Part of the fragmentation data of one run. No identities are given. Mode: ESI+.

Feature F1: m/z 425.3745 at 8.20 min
95.0781 | 31 / 101.0779 | 39 / 145.0659 | 47 / 152.9817 | 32 / 163.9841 | 31 /
180.9840 | 98 / 190.1610 | 28 / 204.1874 | 27 / 217.1886 | 38 / 219.1997 | 41 /
221.1923 | 28 / 244.2140 | 44 / 245.2338 | 29 / 263.1235 | 26 / 406.3615 | 26 /
407.3743 | 49 / 423.2495 | 41 / 425.3691 | 100

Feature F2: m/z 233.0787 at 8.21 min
232.1201 | 9 / 232.1945 | 6 / 233.0193 | 9 / 233.0801 | 100

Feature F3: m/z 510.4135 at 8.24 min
125.0966 | 10 / 153.0902 | 12 / 170.0853 | 8 / 170.1161 | 76 / 213.1505 | 10 /
228.1602 | 100 / 229.1613 | 26 / 246.1736 | 15 / 292.2195 | 8 / 294.2274 | 8 /
310.1902 | 8 / 323.2906 | 76 / 324.2692 | 12 / 324.2971 | 21 / 410.3301 | 11 /
493.3823 | 7 / 507.3459 | 8 / 508.3675 | 8

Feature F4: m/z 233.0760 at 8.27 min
94.9674 | 4 / 177.1588 | 14 / 233.0772 | 100

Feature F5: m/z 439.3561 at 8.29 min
93.0748 | 6 / 95.0903 | 8 / 149.0931 | 6 / 151.1113 | 7 / 163.0846 | 7 /
163.1044 | 7 / 171.1186 | 7 / 184.1210 | 6 / 191.1380 | 6 / 195.0931 | 6 /
207.1512 | 8 / 213.1483 | 12 / 287.2413 | 8 / 301.2226 | 6 / 306.1965 | 8 /
369.2577 | 6 / 385.1956 | 6 / 439.3510 | 100

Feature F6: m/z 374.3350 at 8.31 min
109.0979 | 12 / 123.0212 | 13 / 172.8123 | 5 / 181.1136 | 15 / 193.0826 | 10 /
354.2864 | 11 / 355.2411 | 7 / 356.3102 | 6 / 374.3379 | 100

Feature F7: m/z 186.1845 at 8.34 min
93.0635 | 10 / 130.1193 | 4 / 151.0793 | 4 / 179.9678 | 13 / 186.1815 | 100

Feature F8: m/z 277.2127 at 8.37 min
108.0827 | 14 / 131.0859 | 22 / 133.0938 | 23 / 157.0983 | 21 / 167.1015 | 23 /
179.1379 | 27 / 195.1280 | 32 / 207.1402 | 10 / 221.1108 | 28 / 231.1330 | 6 /
260.0729 | 15 / 261.2239 | 19 / 275.1644 | 19 / 275.1889 | 29 / 277.2130 | 100

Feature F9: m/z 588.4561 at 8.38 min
107.0872 | 8 / 177.1310 | 7 / 206.0470 | 7 / 235.1286 | 7 / 238.1568 | 7 /
276.2365 | 7 / 277.2075 | 11 / 288.1996 | 21 / 289.1791 | 12 / 295.2338 | 12 /
306.2036 | 100 / 307.1725 | 17 / 307.2126 | 26 / 335.2182 | 16 / 413.3427 | 8 /
570.2935 | 7 / 585.4337 | 9 / 588.4501 | 26

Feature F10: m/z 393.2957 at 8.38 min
95.0880 | 4 / 97.1026 | 5 / 99.0816 | 4 / 113.1284 | 5 / 130.0653 | 4 /
133.0867 | 4 / 149.0241 | 74 / 150.0272 | 14 / 167.0353 | 18 / 168.0434 | 8 /
195.1645 | 4 / 245.1068 | 4 / 279.1566 | 17 / 281.1576 | 5 / 391.2299 | 6 /
391.2624 | 4 / 391.2878 | 5 / 393.2921 | 100

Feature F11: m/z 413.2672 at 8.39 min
93.0706 | 53 / 107.0878 | 86 / 130.0524 | 82 / 131.0233 | 57 / 148.0636 | 85 /
161.1354 | 44 / 200.1649 | 41 / 213.1530 | 57 / 213.1821 | 64 / 233.2279 | 55 /
300.2725 | 40 / 301.1276 | 100 / 313.2596 | 50 / 393.3397 | 41 / 393.3994 | 48 /
396.3698 | 41 / 411.2912 | 62 / 411.3327 | 96

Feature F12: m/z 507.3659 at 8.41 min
147.1097 | 5 / 151.0394 | 5 / 166.0925 | 4 / 167.0665 | 4 / 213.1377 | 5 /
227.1199 | 6 / 227.1507 | 5 / 230.1384 | 5 / 249.1385 | 7 / 251.1893 | 5 /
261.2148 | 4 / 264.2385 | 4 / 277.2026 | 5 / 311.0753 | 4 / 491.3816 | 5 /
505.3030 | 4 / 505.3598 | 11 / 507.3612 | 100

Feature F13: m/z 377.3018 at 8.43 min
86.0912 | 8 / 95.0872 | 7 / 121.0751 | 7 / 183.1058 | 6 / 195.1139 | 4 /
221.1322 | 5 / 225.0995 | 7 / 260.1509 | 6 / 266.1792 | 4 / 272.2203 | 5 /
275.1727 | 4 / 293.1899 | 4 / 342.2316 | 5 / 375.2744 | 9 / 375.2983 | 6 /
375.3293 | 4 / 377.3036 | 100

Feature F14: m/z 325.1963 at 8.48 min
109.1067 | 6 / 125.0929 | 9 / 153.0855 | 15 / 157.0002 | 6 / 173.1112 | 7 /
181.1143 | 7 / 207.1733 | 7 / 224.8114 | 9 / 235.1894 | 8 / 243.1978 | 5 /
269.1349 | 5 / 279.2015 | 5 / 306.2152 | 7 / 307.2305 | 9 / 308.2539 | 6 /
323.2415 | 19 / 323.2954 | 63 / 325.1948 | 100

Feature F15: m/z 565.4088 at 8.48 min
99.0812 | 7 / 121.1020 | 8 / 171.0857 | 6 / 210.1433 | 6 / 251.2105 | 8 /
283.1147 | 12 / 283.1531 | 100 / 284.1521 | 11 / 285.1534 | 6 / 285.1876 | 8 /
308.2234 | 6 / 310.2506 | 8 / 323.2892 | 43 / 324.2965 | 27 / 450.4039 | 8 /
562.4429 | 14 / 563.3936 | 13 / 563.4465 | 16

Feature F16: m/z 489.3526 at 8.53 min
112.1170 | 11 / 124.1266 | 15 / 180.9801 | 14 / 181.0508 | 15 / 185.1236 | 12 /
186.1350 | 11 / 224.1638 | 10 / 296.2689 | 10 / 298.2494 | 11 / 317.2577 | 12 /
340.2281 | 14 / 347.1759 | 11 / 369.3147 | 12 / 486.3941 | 21 / 487.3120 | 10 /
487.3580 | 14 / 487.4235 | 15 / 489.3471 | 100

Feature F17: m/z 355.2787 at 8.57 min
131.1595 | 35 / 177.1250 | 21 / 183.0871 | 30 / 189.1623 | 16 / 195.0864 | 18 /
219.2121 | 18 / 231.2045 | 18 / 251.2177 | 14 / 261.2188 | 20 / 277.2190 | 23 /
279.2374 | 28 / 335.2376 | 15 / 339.2690 | 16 / 339.3303 | 17 / 353.1702 | 14 /
353.2115 | 32 / 353.3032 | 11 / 355.2765 | 100

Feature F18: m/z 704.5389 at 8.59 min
125.0918 | 32 / 238.2232 | 50 / 251.1171 | 32 / 263.1617 | 33 / 266.2132 | 27 /
277.1801 | 38 / 292.2280 | 37 / 293.2142 | 32 / 308.2093 | 30 / 309.2271 | 28 /
310.2382 | 35 / 338.2280 | 42 / 339.2369 | 28 / 392.3087 | 26 / 408.3040 | 34 /
410.3294 | 38 / 426.2982 | 29 / 704.5457 | 100

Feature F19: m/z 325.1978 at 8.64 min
115.0469 | 7 / 121.1036 | 6 / 151.1051 | 6 / 167.0767 | 7 / 199.1377 | 6 /
201.1482 | 5 / 231.2445 | 3 / 248.2338 | 4 / 262.0575 | 2 / 286.7953 | 2 /
306.2493 | 6 / 317.2543 | 2 / 323.2606 | 13 / 323.2823 | 13 / 325.1987 | 100

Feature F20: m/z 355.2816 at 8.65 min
135.1169 | 10 / 146.1151 | 7 / 155.1499 | 10 / 161.1250 | 11 / 179.1488 | 5 /
182.1611 | 8 / 183.1343 | 9 / 183.1721 | 12 / 189.1606 | 11 / 243.2238 | 10 /
261.2250 | 15 / 278.1926 | 6 / 279.2043 | 7 / 281.2295 | 8 / 284.3099 | 6 /
353.2786 | 17 / 353.3597 | 10 / 355.2820 | 100

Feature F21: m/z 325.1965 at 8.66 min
113.0936 | 5 / 121.0683 | 4 / 133.1053 | 5 / 136.1274 | 4 / 137.1366 | 5 /
158.1490 | 4 / 168.1460 | 5 / 251.2317 | 4 / 261.1839 | 5 / 291.1893 | 6 /
305.2386 | 7 / 306.1889 | 7 / 306.2207 | 5 / 308.1661 | 5 / 309.1974 | 4 /
323.2019 | 6 / 323.2994 | 9 / 325.1961 | 100

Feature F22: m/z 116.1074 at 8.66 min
99.0800 | 18 / 116.1080 | 100

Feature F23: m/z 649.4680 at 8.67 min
179.1122 | 10 / 201.1479 | 12 / 249.0840 | 13 / 249.1099 | 17 / 305.2571 | 12 /
306.1926 | 11 / 323.2921 | 25 / 337.1016 | 20 / 338.1107 | 12 / 366.2415 | 12 /
505.3013 | 21 / 505.3505 | 56 / 506.3431 | 21 / 532.3505 | 20 / 629.4883 | 23 /
647.4181 | 13 / 647.4838 | 29 / 649.4727 | 100

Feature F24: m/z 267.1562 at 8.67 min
183.1697 | 15 / 205.1916 | 20 / 209.1454 | 10 / 210.1049 | 8 / 239.2501 | 9 /
249.1942 | 10 / 265.1013 | 6 / 267.1545 | 100

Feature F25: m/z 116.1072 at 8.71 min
115.0950 | 16 / 116.0742 | 14 / 116.1091 | 100

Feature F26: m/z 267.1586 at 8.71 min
141.1308 | 77 / 180.2167 | 22 / 180.8053 | 22 / 193.1197 | 59 / 212.1946 | 41 /
223.2120 | 49 / 224.1271 | 100 / 231.1771 | 78 / 249.1503 | 99

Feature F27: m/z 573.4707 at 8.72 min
109.1047 | 41 / 122.0845 | 32 / 175.1163 | 33 / 265.2458 | 73 / 277.1932 | 43 /
290.2017 | 46 / 293.2057 | 100 / 294.2079 | 49 / 295.2207 | 38 / 308.2167 | 42 /
331.3107 | 32 / 337.1084 | 47 / 347.2551 | 46 / 365.1458 | 32 / 462.3730 | 38 /
559.4457 | 32 / 571.3729 | 64 / 571.4009 | 59

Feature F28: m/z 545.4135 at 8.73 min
135.0564 | 7 / 147.1177 | 8 / 151.1227 | 7 / 174.1332 | 9 / 177.1195 | 8 /
259.2066 | 11 / 264.1733 | 11 / 267.1630 | 8 / 277.2271 | 8 / 278.1415 | 7 /
287.1959 | 9 / 291.1919 | 12 / 309.2112 | 10 / 323.2131 | 11 / 324.3094 | 8 /
490.3782 | 7 / 543.4447 | 13 / 545.4174 | 100

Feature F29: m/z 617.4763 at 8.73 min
127.0930 | 9 / 203.1086 | 9 / 227.1552 | 10 / 297.2681 | 9 / 321.2815 | 12 /
323.2587 | 19 / 323.2977 | 36 / 324.2858 | 13 / 334.1790 | 13 / 335.2149 | 11 /
335.2545 | 11 / 429.3763 | 9 / 501.4049 | 10 / 600.4768 | 13 / 614.4612 | 12 /
615.4032 | 20 / 615.4572 | 59 / 617.4733 | 100

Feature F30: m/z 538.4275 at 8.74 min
153.0898 | 21 / 170.1522 | 28 / 195.1418 | 30 / 198.1218 | 25 / 198.1501 | 46 /
199.1319 | 40 / 226.1759 | 22 / 241.1047 | 20 / 253.0993 | 22 / 253.1763 | 100 /
254.1672 | 20 / 256.1840 | 49 / 257.1698 | 22 / 269.2089 | 22 / 277.2164 | 19 /
323.2968 | 87 / 519.3942 | 45 / 535.4167 | 20

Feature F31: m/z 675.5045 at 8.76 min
107.0470 | 5 / 171.1002 | 4 / 208.1321 | 9 / 222.1342 | 5 / 275.1367 | 5 /
280.1234 | 5 / 304.1608 | 5 / 323.2917 | 7 / 337.0958 | 8 / 361.2282 | 5 /
365.1296 | 11 / 375.2849 | 6 / 391.2777 | 4 / 393.2999 | 7 / 394.2578 | 8 /
422.2689 | 5 / 673.5015 | 28 / 675.5117 | 100

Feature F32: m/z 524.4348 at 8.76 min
95.0854 | 19 / 125.0910 | 22 / 128.1096 | 30 / 154.1264 | 24 / 155.0953 | 19 /
155.1100 | 25 / 169.1194 | 30 / 187.1351 | 22 / 188.1293 | 20 / 210.1805 | 20 /
224.2031 | 100 / 225.2002 | 45 / 227.1579 | 24 / 242.1715 | 40 / 242.2072 | 98 /
260.2127 | 73 / 261.2232 | 33 / 506.4661 | 43

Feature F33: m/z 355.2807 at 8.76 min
129.1019 | 10 / 147.0970 | 10 / 147.1146 | 15 / 179.1590 | 12 / 200.1040 | 11 /
263.2370 | 6 / 269.2694 | 9 / 284.2909 | 17 / 297.2500 | 9 / 338.2696 | 9 /
353.0884 | 10 / 353.1821 | 13 / 353.2606 | 11 / 353.3812 | 7 / 355.2755 | 100

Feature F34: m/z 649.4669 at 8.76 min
125.0948 | 31 / 195.1017 | 36 / 264.2667 | 32 / 270.1740 | 35 / 289.2298 | 26 /
292.1869 | 26 / 293.2118 | 28 / 298.2343 | 31 / 323.2995 | 25 / 323.3376 | 30 /
337.0983 | 100 / 353.2601 | 30 / 354.3019 | 34 / 459.3425 | 44 / 519.3173 | 27 /
615.4829 | 28 / 646.5193 | 31 / 647.4937 | 90

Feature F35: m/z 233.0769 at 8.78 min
79.9747 | 30 / 91.0593 | 100

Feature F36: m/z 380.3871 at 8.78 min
93.0721 | 18 / 198.1779 | 14 / 206.1209 | 15 / 223.1615 | 12 / 250.1458 | 17 /
263.2240 | 19 / 265.2660 | 17 / 320.1885 | 10 / 324.3090 | 15 / 343.2590 | 16 /
348.2390 | 23 / 360.3372 | 12 / 361.2721 | 12 / 362.2672 | 12 / 363.2987 | 12 /
364.3002 | 22 / 365.3777 | 16 / 380.3863 | 100

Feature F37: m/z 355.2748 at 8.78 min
155.0247 | 50 / 155.1108 | 42 / 158.1275 | 100 / 236.7849 | 36 / 299.2666 | 70 /
335.2388 | 64 / 353.1080 | 56 / 353.2352 | 96 / 353.3589 | 68

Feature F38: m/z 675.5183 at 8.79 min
153.0858 | 5 / 277.2174 | 6 / 290.1626 | 5 / 294.2031 | 8 / 305.2107 | 4 /
321.2254 | 5 / 324.3041 | 6 / 335.2208 | 6 / 337.1142 | 8 / 365.1328 | 14 /
393.3165 | 5 / 401.2790 | 4 / 545.3618 | 5 / 560.1259 | 5 / 672.4967 | 9 /
673.4286 | 6 / 673.5025 | 40 / 675.5167 | 100

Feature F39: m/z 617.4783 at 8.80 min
195.0921 | 9 / 277.2171 | 10 / 306.2119 | 7 / 321.2794 | 9 / 323.2973 | 17 /
332.1968 | 7 / 332.2310 | 7 / 333.2283 | 7 / 335.0906 | 9 / 335.2120 | 46 /
335.2603 | 21 / 599.4821 | 7 / 614.4412 | 7 / 614.4764 | 7 / 615.3807 | 9 /
615.4242 | 22 / 615.4579 | 40 / 617.4764 | 100

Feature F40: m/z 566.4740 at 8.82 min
128.0871 | 29 / 170.1096 | 42 / 185.0957 | 29 / 226.1732 | 72 / 227.1862 | 36 /
269.2309 | 60 / 279.2245 | 45 / 284.2219 | 53 / 291.1932 | 34 / 297.2803 | 37 /
309.2824 | 38 / 314.1822 | 29 / 323.2887 | 86 / 324.2960 | 46 / 351.2130 | 37 /
564.4019 | 32 / 564.4558 | 74 / 566.4718 | 100

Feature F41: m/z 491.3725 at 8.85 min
117.0666 | 8 / 150.0526 | 6 / 157.0837 | 6 / 168.1002 | 6 / 209.1538 | 6 /
213.1275 | 8 / 213.1503 | 26 / 235.1012 | 6 / 276.1875 | 7 / 321.2817 | 6 /
322.2790 | 6 / 345.2473 | 8 / 345.2781 | 7 / 359.2642 | 6 / 359.2987 | 11 /
360.2954 | 5 / 489.4470 | 8 / 491.3677 | 100

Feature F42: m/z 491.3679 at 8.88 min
107.0662 | 18 / 153.1082 | 20 / 179.1043 | 12 / 213.1515 | 51 / 213.1883 | 19 /
228.1161 | 15 / 279.2254 | 16 / 317.2456 | 14 / 321.2863 | 17 / 346.2718 | 19 /
359.2508 | 13 / 359.2861 | 22 / 360.2859 | 14 / 361.3060 | 15 / 475.4222 | 13 /
488.2794 | 18 / 489.3487 | 36 / 491.3634 | 100

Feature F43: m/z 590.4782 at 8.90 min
173.1179 | 24 / 174.1329 | 28 / 192.1390 | 100 / 208.1299 | 38 / 210.1379 | 25 /
210.1555 | 26 / 220.1313 | 26 / 290.2090 | 100 / 291.2107 | 20 / 293.2354 | 31 /
295.2196 | 40 / 308.1631 | 19 / 308.2247 | 70 / 309.2339 | 21 / 321.2711 | 23 /
323.2915 | 27 / 326.2254 | 65 / 337.2779 | 20

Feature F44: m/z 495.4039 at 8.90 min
159.1204 | 7 / 189.1262 | 9 / 199.1341 | 6 / 213.1458 | 100 / 224.1994 | 6 /
239.1439 | 8 / 239.1602 | 12 / 241.2204 | 9 / 289.2154 | 7 / 293.2166 | 7 /
297.2822 | 10 / 321.2719 | 14 / 323.2915 | 85 / 324.2974 | 23 / 334.2021 | 8 /
364.2897 | 6 / 493.3853 | 30 / 493.5449 | 7

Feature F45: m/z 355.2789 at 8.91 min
97.0881 | 83 / 187.0985 | 40 / 199.1296 | 52 / 277.2168 | 100 / 335.2526 | 43 /
336.3016 | 57 / 337.2298 | 44 / 353.2956 | 70

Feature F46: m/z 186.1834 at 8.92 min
116.0856 | 10 / 186.1847 | 100

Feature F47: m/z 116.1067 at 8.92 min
115.0833 | 5 / 116.0597 | 27 / 116.1080 | 100 / 116.3631 | 6

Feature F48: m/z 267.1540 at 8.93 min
97.1155 | 29 / 98.0130 | 45 / 153.0880 | 100 / 231.1386 | 69 / 249.1484 | 89 /
251.1892 | 42

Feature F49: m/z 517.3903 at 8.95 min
121.1052 | 14 / 149.1167 | 13 / 184.0843 | 11 / 196.1371 | 12 / 211.1350 | 12 /
217.1904 | 18 / 236.0272 | 11 / 252.1186 | 14 / 263.2024 | 16 / 294.2265 | 11 /
297.2785 | 11 / 326.2657 | 16 / 361.3009 | 12 / 391.3280 | 11 / 472.2086 | 11 /
502.4889 | 11 / 514.3797 | 12 / 517.3915 | 100

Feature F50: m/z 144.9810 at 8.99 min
121.9678 | 49 / 144.9812 | 100

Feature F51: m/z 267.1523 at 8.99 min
135.0843 | 27 / 166.0914 | 77 / 187.1360 | 100 / 207.1649 | 49 / 211.0604 | 76 /
215.1773 | 56 / 223.2052 | 85 / 249.1342 | 59 / 265.2148 | 24

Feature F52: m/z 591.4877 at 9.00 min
139.1135 | 38 / 189.1052 | 32 / 192.1301 | 41 / 211.1265 | 48 / 258.2110 | 35 /
293.2074 | 63 / 295.2201 | 32 / 295.2538 | 33 / 297.2797 | 81 / 307.1904 | 34 /
308.2128 | 42 / 311.2197 | 57 / 323.2903 | 35 / 325.2087 | 35 / 335.2476 | 40 /
589.4281 | 58 / 589.4753 | 64 / 591.4820 | 100

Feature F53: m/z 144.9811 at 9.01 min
121.9380 | 14 / 121.9660 | 42 / 144.9800 | 100

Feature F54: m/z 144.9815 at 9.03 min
103.9553 | 18 / 121.9651 | 100 / 123.9463 | 15 / 131.9537 | 13 / 131.9694 | 18 /
134.0191 | 17 / 144.9798 | 67

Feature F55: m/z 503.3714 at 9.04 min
167.0694 | 7 / 206.1553 | 4 / 233.0698 | 4 / 248.1970 | 5 / 278.0573 | 5 /
359.1505 | 6 / 359.2900 | 100 / 359.9329 | 6 / 360.1911 | 4 / 360.3012 | 10 /
361.2947 | 6 / 383.3288 | 5 / 406.2677 | 4 / 406.3080 | 5 / 434.3622 | 5 /
459.3039 | 6 / 501.2372 | 4 / 501.3953 | 42

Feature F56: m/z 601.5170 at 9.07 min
125.0832 | 15 / 183.1082 | 17 / 207.2131 | 22 / 261.0951 | 15 / 279.2285 | 34 /
314.2478 | 16 / 317.1866 | 17 / 318.1948 | 17 / 319.2165 | 19 / 320.1791 | 16 /
321.2302 | 19 / 331.2448 | 19 / 365.1316 | 66 / 366.1386 | 18 / 599.3607 | 18 /
599.4077 | 17 / 599.4562 | 45 / 601.5145 | 100

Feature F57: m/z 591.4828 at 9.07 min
97.1033 | 26 / 121.1032 | 32 / 125.0952 | 23 / 181.0924 | 24 / 226.1400 | 25 /
254.2137 | 28 / 275.2070 | 30 / 307.1892 | 24 / 310.2190 | 25 / 310.3143 | 22 /
311.2200 | 24 / 335.2628 | 31 / 463.3406 | 23 / 482.4408 | 21 / 573.4738 | 23 /
588.4901 | 23 / 589.4681 | 39 / 591.4796 | 100

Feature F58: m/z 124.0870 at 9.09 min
106.0688 | 4 / 124.0864 | 100

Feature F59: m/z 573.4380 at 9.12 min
171.1150 | 3 / 177.1584 | 3 / 189.1590 | 3 / 247.1964 | 3 / 261.1071 | 4 /
275.2011 | 4 / 277.1679 | 4 / 277.2189 | 6 / 279.2317 | 3 / 291.1581 | 3 /
291.1964 | 16 / 292.2113 | 3 / 319.2184 | 7 / 337.1049 | 7 / 338.1016 | 3 /
571.4067 | 4 / 571.4460 | 4 / 573.4457 | 100

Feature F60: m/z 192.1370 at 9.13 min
105.0545 | 11 / 105.0708 | 52 / 106.0765 | 17 / 122.0831 | 16 / 192.1336 | 100

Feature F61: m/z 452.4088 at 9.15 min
137.1260 | 7 / 173.1133 | 15 / 181.1549 | 7 / 188.1583 | 6 / 199.1349 | 7 /
212.1970 | 10 / 250.2591 | 5 / 265.2473 | 5 / 266.2407 | 5 / 338.1584 | 14 /
340.2931 | 5 / 352.3303 | 5 / 360.3232 | 8 / 378.3330 | 5 / 394.3167 | 6 /
434.4045 | 10 / 450.4296 | 6 / 452.4081 | 100

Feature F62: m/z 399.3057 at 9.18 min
123.0524 | 25 / 139.1140 | 27 / 196.1965 | 18 / 271.0753 | 12 / 274.3366 | 7 /
283.2673 | 7 / 316.3019 | 13 / 355.0484 | 8 / 367.1539 | 4 / 382.1069 | 21 /
383.3564 | 19 / 397.2584 | 20 / 397.3443 | 16 / 397.4377 | 4 / 399.3096 | 100

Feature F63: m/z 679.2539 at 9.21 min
195.0859 | 9 / 265.2590 | 12 / 280.2299 | 8 / 294.2206 | 7 / 324.2320 | 9 /
337.0545 | 8 / 337.1154 | 49 / 338.1037 | 15 / 339.3027 | 11 / 340.3333 | 12 /
351.2839 | 8 / 365.1369 | 100 / 366.1318 | 18 / 367.1244 | 8 / 393.2751 | 8 /
676.5135 | 13 / 677.4841 | 16 / 677.5277 | 13

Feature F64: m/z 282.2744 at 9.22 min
95.0827 | 35 / 100.0740 | 12 / 107.0725 | 22 / 109.1023 | 18 / 115.0684 | 33 /
124.9392 | 6 / 130.1182 | 18 / 163.0824 | 11 / 167.1189 | 5 / 167.1511 | 20 /
169.0518 | 26 / 197.1581 | 16 / 245.2192 | 12 / 247.2497 | 15 / 263.1851 | 21 /
280.1976 | 15 / 280.2309 | 7 / 282.2706 | 100

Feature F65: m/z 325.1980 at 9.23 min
127.0890 | 4 / 149.1350 | 6 / 165.0848 | 5 / 188.9982 | 2 / 261.9049 | 7 /
264.1970 | 5 / 270.1365 | 4 / 272.8824 | 4 / 274.7624 | 1 / 279.1935 | 5 /
296.2425 | 5 / 309.1817 | 6 / 323.1832 | 11 / 325.1970 | 100

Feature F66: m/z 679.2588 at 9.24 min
161.0594 | 7 / 233.1751 | 7 / 258.1579 | 8 / 337.0707 | 21 / 337.1074 | 44 /
338.1057 | 10 / 339.2940 | 8 / 340.3224 | 7 / 361.2152 | 7 / 365.1308 | 100 /
366.1475 | 22 / 396.1647 | 7 / 431.3190 | 8 / 635.5145 | 7 / 676.4738 | 9 /
676.5535 | 12 / 677.4807 | 12 / 677.5250 | 10

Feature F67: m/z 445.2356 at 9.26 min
132.1025 | 22 / 191.1373 | 8 / 233.0661 | 11 / 238.1456 | 15 / 259.0231 | 13 /
315.1007 | 11 / 320.2605 | 13 / 334.0932 | 14 / 371.2373 | 13 / 387.3322 | 10 /
389.1117 | 11 / 389.1709 | 14 / 389.3425 | 9 / 405.3401 | 25 / 425.3735 | 11 /
442.3990 | 14 / 443.3256 | 56 / 445.2395 | 100

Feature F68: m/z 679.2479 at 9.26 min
118.0862 | 8 / 195.0975 | 10 / 266.2515 | 8 / 275.2018 | 7 / 305.2178 | 7 /
323.2857 | 9 / 337.0253 | 12 / 337.1029 | 61 / 338.1068 | 7 / 339.1660 | 8 /
365.1346 | 100 / 366.1287 | 40 / 376.2367 | 7 / 394.2987 | 8 / 675.5232 | 20 /
676.5081 | 14 / 677.4609 | 9 / 677.5145 | 14

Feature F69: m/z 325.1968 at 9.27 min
125.0935 | 11 / 137.0025 | 8 / 168.1191 | 11 / 173.0718 | 6 / 213.1419 | 9 /
252.1834 | 12 / 279.2130 | 11 / 308.1505 | 8 / 323.2136 | 9 / 323.2912 | 6 /
325.1978 | 100

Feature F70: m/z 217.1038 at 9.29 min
102.0538 | 24 / 120.0837 | 23 / 158.1559 | 20 / 163.1032 | 30 / 217.1040 | 100

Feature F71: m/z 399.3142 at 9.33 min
169.0882 | 87 / 191.0926 | 69 / 209.1512 | 82 / 231.1830 | 72 / 233.1930 | 100 /
263.2744 | 94 / 281.1615 | 28 / 293.2191 | 69 / 336.0806 | 83 / 353.2730 | 87 /
357.1471 | 70 / 366.6525 | 50 / 379.3363 | 85 / 397.2842 | 70 / 397.3279 | 67 /
397.3606 | 76

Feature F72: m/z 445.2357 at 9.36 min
101.0729 | 28 / 110.1041 | 23 / 222.0511 | 25 / 225.1253 | 31 / 231.0011 | 19 /
259.0444 | 27 / 282.1259 | 22 / 292.2990 | 20 / 309.2522 | 18 / 315.0995 | 21 /
323.1926 | 19 / 333.0432 | 21 / 343.1787 | 18 / 383.2173 | 17 / 385.3412 | 17 /
431.1710 | 27 / 443.3290 | 91 / 445.2308 | 100

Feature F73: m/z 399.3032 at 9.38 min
121.0662 | 9 / 127.0183 | 4 / 205.2012 | 11 / 219.1467 | 8 / 229.0134 | 4 /
238.1573 | 7 / 264.2388 | 8 / 338.3464 | 9 / 383.2516 | 10 / 397.1833 | 9 /
397.2742 | 9 / 397.3194 | 18 / 397.3488 | 37 / 399.3073 | 100

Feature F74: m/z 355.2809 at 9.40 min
213.1442 | 13 / 269.2698 | 16 / 312.3003 | 9 / 313.2972 | 16 / 337.2712 | 18 /
353.3466 | 13 / 355.2762 | 100

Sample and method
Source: Homo sapiens
MS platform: maXis
Preparation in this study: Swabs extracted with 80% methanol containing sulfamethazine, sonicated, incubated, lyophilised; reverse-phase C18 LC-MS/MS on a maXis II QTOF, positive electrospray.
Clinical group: deceased
Treatment: decomposition of donor body outdoors
Method: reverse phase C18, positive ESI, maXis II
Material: skin swab
Extract: 80% methanol
Project: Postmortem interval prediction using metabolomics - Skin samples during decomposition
